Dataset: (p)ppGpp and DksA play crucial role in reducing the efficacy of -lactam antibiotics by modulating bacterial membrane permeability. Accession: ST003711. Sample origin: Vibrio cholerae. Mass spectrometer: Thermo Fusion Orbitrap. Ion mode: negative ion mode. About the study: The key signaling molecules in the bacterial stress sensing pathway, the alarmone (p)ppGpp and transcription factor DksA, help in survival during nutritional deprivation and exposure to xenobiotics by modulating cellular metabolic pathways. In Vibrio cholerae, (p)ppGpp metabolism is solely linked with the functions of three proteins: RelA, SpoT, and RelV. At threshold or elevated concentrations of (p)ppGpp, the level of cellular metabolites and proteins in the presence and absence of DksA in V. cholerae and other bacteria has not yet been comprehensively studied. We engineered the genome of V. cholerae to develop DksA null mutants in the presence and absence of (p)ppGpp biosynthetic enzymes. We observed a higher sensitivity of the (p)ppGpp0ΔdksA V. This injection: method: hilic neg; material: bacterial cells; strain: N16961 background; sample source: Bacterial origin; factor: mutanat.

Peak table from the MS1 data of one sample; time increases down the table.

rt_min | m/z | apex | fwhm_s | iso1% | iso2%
0.05 | 123.9019 | 5.1e4 | 10 | - | -
0.11 | 166.8365 | 5.2e3 | 43 | - | -
0.14 | 305.0821 | 2.0e4 | 9 | - | -
0.14 | 160.8436 | 1.0e4 | 37 | - | -
0.14 | 218.9598 | 7.4e3 | 41 | - | -
0.14 | 516.6330 | 5.9e3 | 41 | - | -
0.14 | 261.8925 | 5.1e3 | 14 | - | -
0.14 | 504.6068 | 5.0e3 | 25 | - | -
0.17 | 158.8466 | 1.4e4 | 28 | - | -
0.20 | 213.0557 | 1.3e4 | 11 | - | -
0.20 | 220.8533 | 1.3e4 | 30 | - | -
0.20 | 184.8864 | 8.0e3 | 43 | - | -
0.20 | 222.8504 | 7.6e3 | 44 | - | -
0.20 | 186.8835 | 5.0e3 | 23 | - | -
0.29 | 164.8363 | 5.5e4 | 9 | - | -
0.29 | 296.8825 | 5.6e3 | 43 | - | -
0.35 | 143.9912 | 5.7e3 | 27 | - | -
0.35 | 426.7265 | 5.0e3 | 19 | - | -
0.41 | 536.5279 | 5.3e3 | 44 | - | -
0.44 | 161.8423 | 7.4e3 | 41 | - | -
0.44 | 207.1391 | 5.6e3 | 18 | - | -
0.44 | 676.4338 | 5.6e3 | 28 | - | -
0.47 | 169.8769 | 6.6e3 | 12 | - | -
0.47 | 136.0403 | 4.9e3 | 18 | - | -
0.49 | 163.8394 | 6.5e3 | 34 | - | -
0.49 | 500.6200 | 5.7e3 | 25 | - | -
0.49 | 414.8505 | 5.3e3 | 9 | - | -
0.55 | 576.5894 | 5.2e3 | 30 | - | -
0.58 | 324.7547 | 5.7e3 | 18 | - | -
0.58 | 748.3409 | 5.1e3 | 18 | - | -
0.61 | 509.5786 | 5.2e3 | 19 | - | -
0.61 | 600.5948 | 5.0e3 | 21 | - | -
0.61 | 772.3009 | 4.9e3 | 12 | - | -
0.64 | 192.8633 | 6.1e3 | 44 | - | -
0.64 | 136.8629 | 5.9e3 | 11 | - | -
0.67 | 169.8771 | 9.1e3 | 23 | - | -
0.67 | 368.8568 | 5.9e3 | 39 | - | -
0.70 | 294.9242 | 6.0e3 | 35 | - | -
0.70 | 522.5520 | 5.5e3 | 11 | - | -
0.73 | 492.5885 | 5.8e3 | 44 | - | -
0.76 | 558.7379 | 5.0e3 | 12 | - | -
0.79 | 194.9058 | 1.2e4 | 11 | - | -
0.79 | 114.9339 | 1.1e4 | 12 | - | -
0.79 | 177.9030 | 7.5e3 | 14 | - | -
0.82 | 281.1208 | 4.1e4 | 7 | - | -
0.82 | 527.2721 | 3.9e4 | 7 | - | -
0.82 | 264.1403 | 2.8e4 | 5 | - | -
0.82 | 117.9285 | 2.3e4 | 11 | - | -
0.82 | 115.9206 | 1.7e4 | 12 | - | -
0.82 | 190.8611 | 5.6e3 | 9 | - | -
0.82 | 178.9429 | 5.3e3 | 7 | - | -
0.85 | 489.2778 | 5.0e4 | 7 | 41 | -
0.85 | 255.8222 | 4.3e4 | 11 | - | -
0.85 | 257.8194 | 4.3e4 | 9 | - | -
0.85 | 259.8165 | 1.4e4 | 9 | - | -
0.88 | 199.8051 | 5.1e4 | 5 | - | -
0.88 | 399.1173 | 4.2e4 | 5 | - | -
0.88 | 367.2315 | 3.5e4 | 7 | - | -
0.88 | 317.1395 | 7.9e3 | 7 | - | -
0.91 | 437.1772 | 6.5e4 | 7 | - | -
0.91 | 349.1094 | 6.4e4 | 7 | - | -
0.91 | 279.1639 | 4.9e4 | 7 | - | -
0.91 | 659.4665 | 4.3e4 | 5 | - | -
0.91 | 657.4502 | 2.3e4 | 9 | - | -
0.91 | 395.1300 | 2.3e4 | 7 | - | -
0.91 | 471.2672 | 1.8e4 | 7 | - | -
0.91 | 347.1514 | 1.2e4 | 7 | - | -
0.91 | 583.2601 | 7.4e3 | 7 | - | -
0.94 | 323.1690 | 5.9e4 | 7 | - | -
0.94 | 279.1272 | 2.9e4 | 7 | - | -
0.94 | 249.1498 | 2.2e4 | 14 | - | -
0.94 | 307.1589 | 2.1e4 | 7 | - | -
0.94 | 265.0948 | 2.0e4 | 7 | - | -
0.94 | 475.2620 | 1.2e4 | 7 | - | -
0.94 | 404.2193 | 1.2e4 | 7 | - | -
0.97 | 118.9924 | 6.2e4 | 7 | - | -
0.97 | 817.4646 | 5.2e4 | 7 | - | -
0.97 | 759.5185 | 4.6e4 | 7 | - | -
0.97 | 281.1429 | 3.8e4 | 7 | - | -
0.97 | 321.1744 | 3.3e4 | 7 | - | -
0.97 | 327.1639 | 1.5e4 | 9 | - | -
1.00 | 248.0804 | 4.5e4 | 7 | - | -
1.00 | 761.4979 | 2.9e4 | 5 | - | -
1.03 | 616.4700 | 5.0e4 | 7 | - | -
1.03 | 327.2543 | 4.3e4 | 12 | - | -
1.03 | 132.9001 | 3.3e4 | 20 | - | -
1.03 | 793.4210 | 2.9e4 | 7 | - | -
1.03 | 277.1448 | 1.7e4 | 14 | - | -
1.05 | 645.4507 | 5.6e4 | 7 | - | -
1.05 | 671.4665 | 4.6e4 | 9 | - | -
1.05 | 298.2390 | 3.6e4 | 7 | - | -
1.05 | 355.2084 | 3.3e4 | 7 | - | -
1.05 | 315.2542 | 2.7e4 | 12 | - | -
1.08 | 408.2065 | 6.4e4 | 7 | - | -
1.08 | 327.1501 | 5.4e4 | 7 | - | -
1.08 | 277.1662 | 4.8e4 | 9 | - | -
1.08 | 367.1893 | 4.2e4 | 5 | - | -
1.08 | 283.2282 | 3.1e4 | 11 | - | -
1.08 | 221.1548 | 2.7e4 | 7 | - | -
1.08 | 467.2436 | 2.2e4 | 20 | - | -
1.08 | 673.4630 | 1.5e4 | 16 | - | -
1.11 | 351.2190 | 5.9e4 | 9 | - | -
1.11 | 313.2387 | 5.7e4 | 12 | - | -
1.11 | 297.0474 | 5.0e4 | 9 | - | -
1.11 | 529.2441 | 4.8e4 | 7 | - | -
1.11 | 241.0567 | 4.6e4 | 9 | - | -
1.11 | 871.4747 | 3.9e4 | 11 | 42 | -
1.11 | 311.1865 | 2.1e4 | 7 | - | -
1.11 | 311.1503 | 1.6e4 | 9 | - | -
1.15 | 422.2260 | 5.6e4 | 5 | - | -
1.15 | 311.2229 | 3.3e4 | 7 | - | -
1.15 | 224.0281 | 3.2e4 | 9 | - | -
1.15 | 225.1497 | 2.4e4 | 14 | - | -
1.15 | 225.0253 | 2.0e4 | 7 | - | -
1.15 | 299.1139 | 1.4e4 | 12 | - | -
1.17 | 267.1141 | 4.9e4 | 7 | - | -
1.17 | 227.1654 | 4.8e4 | 7 | - | -
1.17 | 126.0171 | 3.4e4 | 9 | - | -
1.17 | 169.0869 | 2.6e4 | 12 | - | -
1.17 | 158.0610 | 2.5e4 | 11 | - | -
1.17 | 373.1870 | 1.8e4 | 11 | - | -
1.17 | 415.2339 | 1.1e4 | 9 | - | -
1.20 | 445.1870 | 5.1e4 | 7 | - | -
1.20 | 505.2082 | 4.2e4 | 7 | - | -
1.20 | 199.8050 | 4.0e4 | 11 | - | -
1.20 | 136.0403 | 2.5e4 | 11 | - | -
1.20 | 299.1865 | 1.9e4 | 9 | - | -
1.20 | 155.1076 | 1.8e4 | 9 | - | -
1.20 | 150.0018 | 1.2e4 | 28 | - | -
1.23 | 317.1607 | 5.3e4 | 9 | - | -
1.23 | 285.2073 | 4.8e4 | 9 | - | -
1.23 | 331.1399 | 4.5e4 | 7 | - | -
1.23 | 155.0713 | 4.3e4 | 11 | - | -
1.23 | 113.0606 | 3.8e4 | 11 | - | -
1.23 | 199.1340 | 3.4e4 | 9 | - | -
1.23 | 241.1083 | 3.3e4 | 9 | - | -
1.23 | 146.0246 | 3.2e4 | 7 | - | -
1.23 | 305.1607 | 3.1e4 | 7 | - | -
1.23 | 273.0982 | 3.0e4 | 11 | - | -
1.23 | 289.1295 | 2.9e4 | 11 | - | -
1.23 | 99.0450 | 2.9e4 | 12 | - | -
1.23 | 248.1141 | 2.4e4 | 5 | - | -
1.23 | 303.1451 | 1.7e4 | 11 | - | -
1.23 | 115.0035 | 1.7e4 | 12 | - | -
1.23 | 319.1399 | 1.5e4 | 7 | - | -
1.23 | 313.1659 | 1.4e4 | 11 | - | -
1.23 | 141.0920 | 1.4e4 | 12 | - | -
1.23 | 375.1661 | 1.4e4 | 9 | - | -
1.23 | 389.1821 | 1.3e4 | 7 | - | -
1.23 | 401.1820 | 1.2e4 | 7 | - | -
1.23 | 71.0136 | 1.1e4 | 41 | - | -
1.23 | 111.0450 | 1.1e4 | 11 | - | -
1.23 | 215.1289 | 9.6e3 | 9 | - | -
1.23 | 373.1507 | 9.6e3 | 9 | - | -
1.26 | 259.1188 | 5.6e4 | 7 | - | -
1.26 | 273.1345 | 4.9e4 | 9 | - | -
1.26 | 317.1262 | 4.8e4 | 7 | - | -
1.26 | 185.0819 | 4.7e4 | 11 | - | -
1.26 | 129.0919 | 4.7e4 | 27 | - | -
1.26 | 185.1183 | 4.1e4 | 9 | - | -
1.26 | 167.0461 | 3.7e4 | 5 | - | -
1.26 | 259.1553 | 3.5e4 | 9 | - | -
1.26 | 257.1032 | 3.5e4 | 11 | - | -
1.26 | 200.0928 | 3.4e4 | 7 | - | -
1.26 | 243.1239 | 3.4e4 | 9 | - | -
1.26 | 329.1607 | 3.2e4 | 9 | - | -
1.26 | 271.1189 | 3.1e4 | 9 | - | -
1.26 | 315.1451 | 3.1e4 | 12 | - | -
1.26 | 345.1557 | 3.0e4 | 9 | - | -
1.26 | 201.0769 | 2.9e4 | 9 | - | -
1.26 | 301.1294 | 2.6e4 | 11 | - | -
1.26 | 177.0557 | 2.5e4 | 7 | - | -
1.26 | 289.1658 | 2.4e4 | 7 | - | -
1.26 | 315.1815 | 2.3e4 | 9 | - | -
1.26 | 331.1764 | 2.3e4 | 9 | - | -
1.26 | 287.1138 | 2.2e4 | 9 | - | -
1.26 | 227.1290 | 2.2e4 | 12 | - | -
1.26 | 375.2028 | 2.2e4 | 11 | - | -
1.26 | 387.2026 | 2.1e4 | 9 | - | -
1.26 | 201.1133 | 2.1e4 | 9 | - | -
1.26 | 241.1447 | 2.0e4 | 20 | - | -
1.26 | 329.2336 | 2.0e4 | 11 | - | -
1.26 | 299.1501 | 2.0e4 | 11 | - | -
1.26 | 343.1764 | 2.0e4 | 9 | - | -
1.26 | 211.0976 | 2.0e4 | 7 | - | -
1.26 | 285.1344 | 1.9e4 | 11 | - | -
1.26 | 359.1713 | 1.9e4 | 12 | - | -
1.26 | 742.5397 | 1.9e4 | 9 | - | -
1.26 | 287.1502 | 1.9e4 | 9 | - | -
1.26 | 319.1764 | 1.8e4 | 7 | - | -
1.26 | 255.1240 | 1.7e4 | 9 | - | -
1.26 | 255.0876 | 1.6e4 | 7 | - | -
1.26 | 275.1138 | 1.6e4 | 7 | - | -
1.26 | 164.0352 | 1.5e4 | 11 | - | -
1.26 | 417.2133 | 1.5e4 | 11 | - | -
1.26 | 431.2286 | 1.4e4 | 7 | - | -
1.26 | 359.2077 | 1.4e4 | 9 | - | -
1.26 | 259.0824 | 1.4e4 | 7 | - | -
1.26 | 415.1976 | 1.4e4 | 9 | - | -
1.26 | 283.1553 | 1.3e4 | 9 | - | -
1.26 | 403.1976 | 1.3e4 | 9 | - | -
1.26 | 333.1556 | 1.2e4 | 9 | - | -
1.26 | 341.1608 | 1.2e4 | 7 | - | -
1.26 | 345.1919 | 1.2e4 | 11 | - | -
1.26 | 371.1715 | 1.2e4 | 9 | - | -
1.26 | 329.1244 | 1.2e4 | 7 | - | -
1.26 | 401.2181 | 1.1e4 | 9 | - | -
1.26 | 744.4821 | 9.1e3 | 7 | - | -
1.26 | 702.5079 | 7.9e3 | 9 | - | -
1.29 | 241.0732 | 6.0e4 | 5 | - | -
1.29 | 157.0869 | 5.7e4 | 9 | - | -
1.29 | 407.2207 | 5.3e4 | 7 | - | -
1.29 | 576.2711 | 5.1e4 | 7 | 27 | -
1.29 | 243.1603 | 4.9e4 | 9 | - | -
1.29 | 173.1182 | 4.9e4 | 7 | - | -
1.29 | 343.1400 | 4.9e4 | 7 | - | -
1.29 | 245.1032 | 4.3e4 | 9 | - | -
1.29 | 145.0869 | 4.1e4 | 5 | - | -
1.29 | 466.2579 | 3.9e4 | 5 | - | -
1.29 | 199.0976 | 3.8e4 | 9 | - | -
1.29 | 333.1113 | 3.7e4 | 5 | - | -
1.29 | 659.4492 | 3.7e4 | 7 | - | -
1.29 | 436.2414 | 3.5e4 | 12 | - | -
1.29 | 229.1082 | 3.5e4 | 7 | - | -
1.29 | 313.1196 | 3.5e4 | 7 | - | -
1.29 | 704.4879 | 3.4e4 | 7 | - | -
1.29 | 536.2398 | 3.4e4 | 7 | - | -
1.29 | 257.1396 | 3.2e4 | 9 | - | -
1.29 | 159.1025 | 3.2e4 | 9 | - | -
1.29 | 634.4461 | 3.1e4 | 7 | - | -
1.29 | 277.1559 | 3.0e4 | 5 | - | -
1.29 | 313.1293 | 2.8e4 | 11 | - | -
1.29 | 435.2521 | 2.7e4 | 7 | - | -
1.29 | 534.2244 | 2.4e4 | 7 | - | -
1.29 | 227.0926 | 2.3e4 | 9 | - | -
1.29 | 275.1502 | 2.3e4 | 7 | - | -
1.29 | 195.0411 | 2.3e4 | 7 | - | -
1.29 | 283.1189 | 2.1e4 | 12 | - | -
1.29 | 187.0976 | 2.1e4 | 11 | - | -
1.29 | 257.1145 | 2.1e4 | 9 | - | -
1.29 | 261.1345 | 2.1e4 | 9 | - | -
1.29 | 229.1446 | 2.0e4 | 11 | - | -
1.29 | 217.1082 | 2.0e4 | 7 | - | -
1.29 | 127.0763 | 2.0e4 | 9 | - | -
1.29 | 549.2434 | 1.9e4 | 7 | - | -
1.29 | 562.2556 | 1.8e4 | 7 | - | -
1.29 | 231.1239 | 1.7e4 | 7 | - | -
1.29 | 841.4831 | 1.7e4 | 7 | - | -
1.29 | 159.0661 | 1.7e4 | 12 | - | -
1.29 | 187.0612 | 1.7e4 | 7 | - | -
1.29 | 247.0097 | 1.6e4 | 11 | - | -
1.29 | 213.1133 | 1.6e4 | 7 | - | -
1.29 | 213.0769 | 1.6e4 | 11 | - | -
1.29 | 271.1553 | 1.5e4 | 11 | - | -
1.29 | 468.2373 | 1.4e4 | 7 | - | -
1.29 | 303.1086 | 1.4e4 | 9 | - | -
1.29 | 243.0876 | 1.3e4 | 9 | - | -
1.29 | 405.2141 | 1.3e4 | 7 | - | -
1.29 | 385.1871 | 1.2e4 | 11 | - | -
1.29 | 125.0606 | 1.2e4 | 7 | - | -
1.29 | 532.2656 | 9.9e3 | 11 | - | -
1.29 | 593.3036 | 9.2e3 | 7 | - | -
1.32 | 172.0073 | 6.2e4 | 7 | - | -
1.32 | 342.2400 | 5.1e4 | 7 | - | -
1.32 | 145.0504 | 4.4e4 | 11 | - | -
1.32 | 716.5237 | 4.3e4 | 11 | 60 | -
1.32 | 172.0978 | 4.1e4 | 7 | - | -
1.32 | 227.0133 | 3.9e4 | 7 | - | -
1.32 | 231.0875 | 2.8e4 | 9 | - | -
1.32 | 173.0455 | 2.8e4 | 9 | - | -
1.32 | 224.1657 | 2.7e4 | 9 | - | -
1.32 | 524.1955 | 2.7e4 | 7 | - | -
1.32 | 157.0505 | 2.5e4 | 12 | - | -
1.32 | 784.4541 | 2.2e4 | 7 | - | -
1.32 | 676.4566 | 2.1e4 | 7 | - | -
1.32 | 500.6579 | 1.7e4 | 7 | - | -
1.32 | 678.4730 | 1.3e4 | 7 | - | -
1.32 | 728.5235 | 1.3e4 | 9 | - | -
1.32 | 171.0298 | 1.2e4 | 7 | - | -
1.32 | 141.9967 | 1.1e4 | 14 | - | -
1.35 | 117.0555 | 4.2e4 | 12 | - | -
1.35 | 526.2111 | 4.0e4 | 9 | - | -
1.35 | 328.2245 | 3.5e4 | 7 | - | -
1.35 | 161.0818 | 3.4e4 | 9 | - | -
1.35 | 83.0500 | 2.7e4 | 9 | - | -
1.35 | 552.2269 | 2.3e4 | 7 | - | -
1.35 | 762.4252 | 2.1e4 | 5 | - | -
1.35 | 600.3899 | 1.3e4 | 7 | - | -
1.35 | 261.1281 | 1.3e4 | 9 | - | -
1.35 | 158.0457 | 1.2e4 | 7 | - | -
1.35 | 158.0822 | 1.1e4 | 12 | - | -
1.35 | 85.0293 | 1.1e4 | 23 | - | -
1.38 | 201.0255 | 4.2e4 | 18 | 17 | -
1.38 | 78.9187 | 3.9e4 | 12 | - | -
1.38 | 958.5192 | 3.8e4 | 7 | 86 | -
1.38 | 232.9755 | 3.7e4 | 18 | - | -
1.38 | 202.9874 | 3.2e4 | 12 | - | -
1.38 | 145.0141 | 2.0e4 | 12 | - | -
1.38 | 487.3059 | 1.9e4 | 9 | - | -
1.38 | 133.0505 | 1.6e4 | 11 | - | -
1.38 | 91.0035 | 1.5e4 | 25 | - | -
1.38 | 924.4868 | 1.5e4 | 9 | 65 | -
1.38 | 119.0168 | 1.4e4 | 20 | - | -
1.38 | 179.0381 | 1.3e4 | 23 | - | -
1.38 | 190.0543 | 1.2e4 | 7 | - | -
1.38 | 140.9860 | 9.1e3 | 12 | - | -
1.38 | 126.9970 | 9.1e3 | 7 | - | -
1.38 | 158.9950 | 9.1e3 | 11 | - | -
1.38 | 130.0330 | 8.5e3 | 14 | - | -
1.38 | 164.0716 | 7.6e3 | 16 | - | -
1.38 | 100.0038 | 7.1e3 | 12 | - | -
1.41 | 231.9504 | 4.5e4 | 7 | - | -
1.41 | 143.9155 | 3.9e4 | 9 | - | -
1.41 | 356.1037 | 2.6e4 | 12 | - | -
1.41 | 234.9759 | 2.2e4 | 18 | - | -
1.41 | 99.9256 | 1.9e4 | 35 | - | -
1.41 | 374.2220 | 1.6e4 | 9 | - | -
1.41 | 339.0022 | 1.2e4 | 7 | - | -
1.41 | 256.9457 | 1.2e4 | 7 | - | -
1.41 | 95.0249 | 1.1e4 | 7 | - | -
1.41 | 720.4909 | 1.0e4 | 20 | - | -
1.41 | 143.0349 | 9.3e3 | 18 | - | -
1.41 | 130.9572 | 9.1e3 | 66 | - | -
1.41 | 93.0344 | 9.0e3 | 18 | - | -
1.41 | 234.1582 | 6.7e3 | 27 | - | -
1.41 | 185.1547 | 6.2e3 | 30 | - | -
1.41 | 213.1861 | 5.9e3 | 16 | - | -
1.44 | 162.0784 | 5.3e4 | 12 | - | -
1.44 | 132.9463 | 4.9e4 | 18 | - | -
1.44 | 118.9306 | 4.9e4 | 9 | - | -
1.44 | 340.1264 | 4.8e4 | 12 | 13 | -
1.44 | 137.0243 | 4.6e4 | 11 | - | -
1.44 | 134.0471 | 3.3e4 | 20 | - | -
1.44 | 294.1210 | 3.1e4 | 11 | - | -
1.44 | 118.9181 | 2.9e4 | 25 | - | -
1.44 | 247.9558 | 2.3e4 | 9 | - | -
1.44 | 135.9208 | 2.2e4 | 9 | - | -
1.44 | 160.9412 | 2.1e4 | 7 | - | -
1.44 | 116.9723 | 2.0e4 | 12 | - | -
1.44 | 134.9433 | 1.9e4 | 16 | - | -
1.44 | 303.0836 | 1.9e4 | 11 | - | -
1.44 | 120.9276 | 1.7e4 | 9 | - | -
1.44 | 257.0781 | 1.6e4 | 11 | - | -
1.44 | 250.1450 | 1.6e4 | 50 | - | -
1.44 | 342.0879 | 1.4e4 | 7 | - | -
1.44 | 112.9879 | 1.4e4 | 18 | - | -
1.44 | 296.0825 | 1.4e4 | 12 | - | -
1.44 | 102.9566 | 1.4e4 | 7 | - | -
1.44 | 142.0201 | 1.3e4 | 20 | - | -
1.44 | 187.0098 | 1.2e4 | 11 | - | -
1.44 | 88.0038 | 7.8e3 | 14 | - | -
1.44 | 391.0212 | 7.7e3 | 20 | - | -
1.44 | 137.9178 | 7.0e3 | 7 | - | -
1.44 | 118.9693 | 6.6e3 | 14 | - | -
1.44 | 124.0402 | 6.6e3 | 14 | - | -
1.44 | 116.0796 | 5.7e3 | 16 | - | -
1.47 | 259.8163 | 5.8e4 | 7 | - | -
1.47 | 174.0230 | 4.9e4 | 21 | - | -
1.47 | 317.0992 | 4.3e4 | 14 | - | -
1.47 | 117.9285 | 3.0e4 | 18 | - | -
1.47 | 138.0559 | 2.6e4 | 12 | - | -
1.47 | 98.9667 | 2.0e4 | 12 | - | -
1.47 | 119.9468 | 2.0e4 | 11 | - | -
1.47 | 287.0886 | 1.4e4 | 12 | - | -
1.47 | 320.0737 | 1.3e4 | 11 | - | -
1.47 | 213.8798 | 1.1e4 | 11 | - | -
1.47 | 109.0406 | 1.1e4 | 18 | - | -
1.47 | 135.9023 | 1.1e4 | 9 | - | -
1.47 | 192.9586 | 1.0e4 | 14 | - | -
1.47 | 257.2399 | 9.7e3 | 14 | - | -
1.47 | 745.5031 | 8.7e3 | 20 | - | -
1.47 | 158.1266 | 5.8e3 | 18 | - | -
1.47 | 326.1879 | 5.7e3 | 14 | - | -
1.50 | 316.7230 | 6.4e4 | 9 | - | -
1.50 | 482.5594 | 5.6e4 | 9 | - | -
1.50 | 241.0831 | 5.1e4 | 16 | 11 | -
1.50 | 96.9696 | 4.9e4 | 16 | - | -
1.50 | 480.5622 | 4.8e4 | 9 | - | -
1.50 | 484.5567 | 3.8e4 | 9 | - | -
1.50 | 318.7202 | 3.7e4 | 9 | - | -
1.50 | 410.6241 | 3.5e4 | 9 | - | -
1.50 | 314.7260 | 3.4e4 | 9 | - | -
1.50 | 556.4920 | 3.3e4 | 9 | - | -
1.50 | 242.7903 | 3.2e4 | 9 | - | -
1.50 | 464.5880 | 3.0e4 | 9 | - | -
1.50 | 404.6325 | 2.8e4 | 7 | - | -
1.50 | 392.6528 | 2.8e4 | 7 | - | -
1.50 | 201.8020 | 2.6e4 | 5 | - | -
1.50 | 466.5853 | 2.6e4 | 7 | - | -
1.50 | 554.4949 | 2.5e4 | 9 | - | -
1.50 | 390.6553 | 2.5e4 | 9 | - | -
1.50 | 540.5181 | 2.5e4 | 9 | - | -
1.50 | 630.4247 | 2.1e4 | 7 | - | -
1.50 | 240.7932 | 2.0e4 | 9 | - | -
1.50 | 560.4868 | 1.9e4 | 7 | - | -
1.50 | 542.5152 | 1.8e4 | 9 | - | -
1.50 | 486.5542 | 1.7e4 | 11 | - | -
1.50 | 468.5826 | 1.7e4 | 7 | - | -
1.50 | 320.7173 | 1.6e4 | 9 | - | -
1.50 | 706.3548 | 1.5e4 | 9 | - | -
